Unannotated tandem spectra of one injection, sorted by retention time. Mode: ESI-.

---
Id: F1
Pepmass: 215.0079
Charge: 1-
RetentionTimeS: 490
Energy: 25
m_z: [214.9583, 215.0078, 215.1269]
int: [92, 9999, 51]

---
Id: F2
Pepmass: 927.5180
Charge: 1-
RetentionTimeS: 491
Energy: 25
m_z: [102.9548, 241.0091, 279.2310, 281.2462, 417.2354, 579.2848, 797.7044, 859.5286]
int: [1478, 1318, 1009, 1632, 1119, 1019, 494, 9999]

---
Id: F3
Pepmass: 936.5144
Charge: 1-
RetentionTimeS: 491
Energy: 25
m_z: [112.9838, 129.9750, 253.8067, 265.9699, 468.4632, 506.0366, 729.5071]
int: [9999, 481, 412, 522, 478, 415, 443]

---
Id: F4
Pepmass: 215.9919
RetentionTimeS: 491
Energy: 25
m_z: [144.0071, 215.9918]
int: [214, 9999]

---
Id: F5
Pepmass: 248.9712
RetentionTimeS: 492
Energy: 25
m_z: [112.9838, 180.9107, 248.9712]
int: [8300, 2251, 9999]

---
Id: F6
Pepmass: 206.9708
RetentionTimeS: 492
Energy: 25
m_z: [118.9911, 162.9809, 206.9708]
int: [1561, 9999, 4231]

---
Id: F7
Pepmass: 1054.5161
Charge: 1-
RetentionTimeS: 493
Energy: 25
m_z: [80.0187, 112.9838, 180.8976, 180.9708, 248.8964, 248.9588, 835.5917, 851.2617]
int: [319, 9999, 433, 1082, 451, 557, 355, 337]

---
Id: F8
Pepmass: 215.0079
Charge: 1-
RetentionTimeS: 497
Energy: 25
m_z: [214.9582, 215.0079, 215.0470, 215.0558, 215.1273]
int: [70, 9999, 68, 68, 57]

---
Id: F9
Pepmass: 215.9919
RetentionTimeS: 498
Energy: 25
m_z: [144.0072, 215.9918]
int: [217, 9999]

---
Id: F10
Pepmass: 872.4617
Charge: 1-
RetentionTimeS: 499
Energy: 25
m_z: [253.2153, 255.2296, 303.2302, 736.4821, 804.4775, 872.4714]
int: [3383, 1406, 9999, 6039, 4016, 1420]

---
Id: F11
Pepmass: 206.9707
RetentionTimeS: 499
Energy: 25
m_z: [118.9911, 162.9810, 206.9708]
int: [1471, 9999, 4204]

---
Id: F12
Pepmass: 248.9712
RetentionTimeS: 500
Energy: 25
m_z: [112.9838, 180.9104, 248.9713]
int: [6918, 1848, 9999]

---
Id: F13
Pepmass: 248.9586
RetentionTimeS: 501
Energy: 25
m_z: [112.9838, 180.9103]
int: [9999, 2988]

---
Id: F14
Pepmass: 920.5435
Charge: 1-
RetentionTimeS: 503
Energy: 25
m_z: [96.9580, 112.9838, 126.1334, 144.8737, 225.1064, 255.2301]
int: [799, 9999, 831, 920, 732, 856]

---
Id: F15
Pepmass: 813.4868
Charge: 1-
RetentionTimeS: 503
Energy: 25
m_z: [109.0324, 112.9839, 255.2310, 266.9373, 279.2312, 303.2314, 304.2337, 418.1695, 575.0449, 605.3203, 745.4975, 753.5389]
int: [630, 702, 2365, 640, 9999, 1027, 741, 567, 608, 701, 8656, 735]

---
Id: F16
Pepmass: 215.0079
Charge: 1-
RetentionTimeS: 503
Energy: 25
m_z: [214.9592, 214.9689, 215.0078, 215.0468, 215.0562, 215.1272]
int: [75, 52, 9999, 55, 72, 56]

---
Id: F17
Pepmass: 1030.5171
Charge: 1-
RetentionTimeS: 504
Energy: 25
m_z: [112.9838, 180.9707, 248.8983, 248.9597, 312.2652, 346.9058, 435.8721, 664.7109]
int: [9999, 820, 489, 587, 343, 326, 365, 341]

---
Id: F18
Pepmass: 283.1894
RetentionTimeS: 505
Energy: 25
m_z: [78.6989, 107.4536, 110.9286, 161.8037, 236.9292, 265.1794, 278.4609, 283.1895]
int: [416, 397, 395, 423, 797, 1244, 438, 9999]

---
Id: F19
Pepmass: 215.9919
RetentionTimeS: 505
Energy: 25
m_z: [144.0072, 215.9914]
int: [222, 9999]

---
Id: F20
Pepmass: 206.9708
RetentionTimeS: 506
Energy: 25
m_z: [118.9912, 121.0275, 162.9809, 206.9708]
int: [1348, 316, 9999, 4160]

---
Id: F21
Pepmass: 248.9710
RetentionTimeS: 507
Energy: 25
m_z: [112.9838, 180.9106, 248.9712]
int: [9999, 2651, 6635]

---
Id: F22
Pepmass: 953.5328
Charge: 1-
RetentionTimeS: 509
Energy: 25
m_z: [78.9758, 102.9546, 241.0094, 281.2456, 305.2466, 417.2367, 579.2928, 885.5446, 909.1606]
int: [490, 989, 1654, 1844, 1649, 1429, 916, 9999, 829]

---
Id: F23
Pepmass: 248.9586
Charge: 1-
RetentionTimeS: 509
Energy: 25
m_z: [112.9838, 180.9104]
int: [9999, 2596]

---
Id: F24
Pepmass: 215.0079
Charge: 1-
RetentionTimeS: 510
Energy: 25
m_z: [214.9592, 214.9691, 215.0079, 215.0468, 215.0573]
int: [78, 51, 9999, 51, 65]

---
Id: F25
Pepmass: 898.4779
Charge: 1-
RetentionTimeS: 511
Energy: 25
m_z: [131.0245, 139.1687, 168.0368, 279.2322, 303.2303, 419.2611, 486.6795, 554.6587, 762.5065, 768.9315, 830.4973, 881.1599]
int: [756, 936, 842, 3838, 9999, 1002, 868, 877, 8412, 804, 1492, 828]

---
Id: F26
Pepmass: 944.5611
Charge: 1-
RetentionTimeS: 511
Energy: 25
m_z: [101.9586, 110.9269, 110.9357, 112.9838, 229.1693, 445.4601, 546.5522]
int: [743, 755, 1142, 9999, 1224, 876, 893]

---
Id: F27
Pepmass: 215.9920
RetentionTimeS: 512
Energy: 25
m_z: [144.0072, 215.9919]
int: [213, 9999]

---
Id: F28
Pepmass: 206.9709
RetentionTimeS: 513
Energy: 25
m_z: [118.9913, 162.9810, 164.8938, 206.9708]
int: [1332, 9999, 334, 4138]

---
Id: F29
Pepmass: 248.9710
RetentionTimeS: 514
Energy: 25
m_z: [112.9838, 136.9081, 180.9107, 248.9713]
int: [9999, 304, 2641, 8188]

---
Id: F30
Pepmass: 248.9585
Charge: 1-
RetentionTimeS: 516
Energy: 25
m_z: [112.9838, 180.9106]
int: [9999, 2888]

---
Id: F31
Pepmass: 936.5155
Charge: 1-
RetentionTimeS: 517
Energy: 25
m_z: [96.9583, 112.9838, 180.9708, 389.3199, 407.8710]
int: [387, 9999, 723, 381, 378]

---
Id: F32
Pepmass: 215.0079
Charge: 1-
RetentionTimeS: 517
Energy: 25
m_z: [214.9584, 215.0078]
int: [90, 9999]

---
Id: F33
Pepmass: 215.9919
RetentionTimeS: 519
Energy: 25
m_z: [144.0071, 215.9917]
int: [239, 9999]

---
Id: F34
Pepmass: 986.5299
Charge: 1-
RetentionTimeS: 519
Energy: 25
m_z: [112.9838, 180.9715]
int: [9999, 706]

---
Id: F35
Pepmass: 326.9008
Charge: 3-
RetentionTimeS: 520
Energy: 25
m_z: [78.6624, 83.9603, 92.1159, 102.9475, 136.3384, 146.9366, 154.1282, 190.9263, 249.9611, 441.3271, 576.4760]
int: [823, 704, 679, 1278, 687, 9999, 704, 9960, 710, 665, 1027]

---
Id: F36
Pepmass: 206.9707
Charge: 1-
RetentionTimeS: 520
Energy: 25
m_z: [118.9912, 162.9810, 206.9707]
int: [1516, 9999, 4382]

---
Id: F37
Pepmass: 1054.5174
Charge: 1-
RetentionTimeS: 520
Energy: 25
m_z: [112.9838, 136.9080, 180.9715, 248.8984, 248.9579]
int: [9999, 384, 1289, 542, 645]

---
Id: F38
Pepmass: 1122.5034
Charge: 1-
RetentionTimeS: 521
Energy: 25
m_z: [112.9838, 180.9708, 248.9581, 305.7737, 318.1497, 754.5170]
int: [9999, 2376, 2839, 916, 779, 792]

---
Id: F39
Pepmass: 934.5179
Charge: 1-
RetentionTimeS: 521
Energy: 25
m_z: [126.9031, 128.9576, 155.8218, 174.8113, 255.2314, 283.2394, 327.2281, 790.5346]
int: [4863, 9999, 1050, 1355, 2871, 1784, 5634, 5825]

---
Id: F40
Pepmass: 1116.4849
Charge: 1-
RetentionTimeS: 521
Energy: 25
m_z: [76.9301, 110.9256, 126.1508, 144.8749, 146.9588, 174.9542, 230.9965, 242.9414, 315.7274, 600.4224, 758.2422, 832.9110, 915.6118]
int: [624, 572, 580, 513, 875, 9999, 691, 3862, 581, 593, 590, 740, 629]

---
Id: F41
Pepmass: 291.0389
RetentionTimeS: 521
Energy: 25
m_z: [81.1166, 168.0193, 169.1182, 291.0394]
int: [267, 290, 269, 9999]

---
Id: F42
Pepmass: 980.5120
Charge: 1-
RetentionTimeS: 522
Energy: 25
m_z: [118.9643, 146.9593, 174.9542]
int: [685, 3623, 9999]

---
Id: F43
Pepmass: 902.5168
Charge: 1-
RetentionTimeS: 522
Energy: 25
m_z: [79.9558, 96.9583]
int: [372, 9999]

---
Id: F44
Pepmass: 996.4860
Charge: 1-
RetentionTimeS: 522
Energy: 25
m_z: [102.9468, 146.9366, 190.9266, 196.7709, 334.8669, 926.2650]
int: [4072, 9999, 5912, 311, 327, 406]

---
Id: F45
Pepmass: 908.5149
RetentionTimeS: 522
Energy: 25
m_z: [80.0688, 100.0833, 102.9551, 116.0005, 310.1608, 338.7892, 790.5302, 862.0450]
int: [355, 359, 9999, 381, 523, 416, 459, 437]

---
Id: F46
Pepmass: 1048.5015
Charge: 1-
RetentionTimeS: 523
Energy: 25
m_z: [146.9590, 174.9543, 242.9417]
int: [1282, 9999, 1285]

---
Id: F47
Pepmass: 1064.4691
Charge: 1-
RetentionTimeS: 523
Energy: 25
m_z: [102.9473, 110.8932, 146.9369, 153.1241, 174.9545, 190.9268, 333.7678, 340.6931]
int: [3425, 767, 9228, 857, 1379, 9999, 949, 942]

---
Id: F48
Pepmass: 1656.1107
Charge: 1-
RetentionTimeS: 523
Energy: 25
m_z: [168.0413, 229.1946, 255.2312, 283.2411, 301.5299, 301.5689, 327.2308, 480.3074, 790.5346, 790.7019, 850.5549]
int: [304, 577, 4382, 2863, 734, 389, 7406, 1195, 9999, 406, 378]

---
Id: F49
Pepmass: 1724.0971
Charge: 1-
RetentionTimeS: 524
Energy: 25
m_z: [112.9840, 197.1954, 230.5466, 234.6764, 255.2300, 327.2305, 790.5244, 916.0164]
int: [9999, 914, 709, 691, 919, 976, 1405, 623]

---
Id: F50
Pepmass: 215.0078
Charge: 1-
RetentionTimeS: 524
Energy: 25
m_z: [214.9580, 215.0078, 215.0557, 215.1266]
int: [73, 9999, 67, 55]

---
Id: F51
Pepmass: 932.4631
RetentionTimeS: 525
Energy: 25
m_z: [102.0537, 126.9031, 283.2408, 312.3515, 327.2302, 685.6501, 790.5384]
int: [504, 9999, 600, 638, 1104, 556, 717]

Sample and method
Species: Mus musculus
Instrument: Thermo Q Exactive Plus Orbitrap
Study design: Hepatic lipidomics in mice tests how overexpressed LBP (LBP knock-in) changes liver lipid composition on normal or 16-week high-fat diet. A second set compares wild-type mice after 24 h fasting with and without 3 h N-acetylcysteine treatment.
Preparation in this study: Liver lipids extracted by MTBE/methanol/water, dried under nitrogen; reversed-phase C18 UPLC; Q Exactive Plus, positive and negative ESI, MS1 200-1800, HCD MS2; LipidSearch identification.
Sample: genotype: LBP overexpression knock-in (LBP KI/KI); method: negative mode, reversed phase C18; material: liver; time: 16 weeks; treatment: high-fat diet
Project: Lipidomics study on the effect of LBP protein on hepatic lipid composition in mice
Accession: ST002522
